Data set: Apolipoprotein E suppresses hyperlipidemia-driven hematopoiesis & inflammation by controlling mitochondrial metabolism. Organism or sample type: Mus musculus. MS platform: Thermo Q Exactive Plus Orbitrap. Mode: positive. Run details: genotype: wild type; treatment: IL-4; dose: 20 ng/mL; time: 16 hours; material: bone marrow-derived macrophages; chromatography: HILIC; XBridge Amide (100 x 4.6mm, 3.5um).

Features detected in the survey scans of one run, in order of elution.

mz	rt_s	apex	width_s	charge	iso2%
492.3239	168	1.0e6	8	1	5
98.4860	168	1.5e5	5	-	-
475.2969	168	1.5e5	7	-	-
658.3261	168	8.1e4	7	-	-
161.9928	168	8.0e4	40	-	-
65.0193	168	7.7e4	169	-	-
721.5062	170	1.5e6	10	1	16
891.3535	170	5.2e5	7	1	-
701.4091	170	2.5e5	10	1	-
797.1608	170	1.4e5	7	1	54
776.2312	172	8.5e5	8	1	57
98.4882	172	7.5e5	7	-	-
850.2493	172	5.2e5	10	1	71
98.4866	172	4.4e5	10	-	-
672.3424	172	4.2e5	13	1	-
98.5996	172	3.7e5	8	-	-
98.5978	172	2.1e5	7	-	-
723.1417	172	1.6e5	10	-	-
685.4351	172	9.9e4	8	-	-
854.2476	172	8.7e4	7	-	-
885.3670	173	1.6e6	8	-	-
675.2601	173	1.4e6	10	1	15
702.2129	173	1.4e6	8	1	45
663.4530	173	1.3e6	10	1	-
684.2022	173	4.1e5	8	1	-
98.2820	173	3.8e5	7	-	-
758.2205	173	3.7e5	10	1	-
659.2876	173	3.6e5	10	1	-
876.5742	173	3.5e5	7	1	-
832.2396	173	2.5e5	8	1	-
871.5438	173	2.4e5	7	-	-
98.2801	173	2.3e5	7	-	-
650.1253	173	2.0e5	8	-	-
853.5334	173	2.0e5	8	-	-
700.3135	173	2.0e5	7	-	-
98.3935	173	1.9e5	7	-	-
96.5963	173	1.6e5	7	-	-
98.5043	173	1.3e5	7	-	-
98.7298	173	1.3e5	7	-	-
96.5944	173	1.0e5	7	-	-
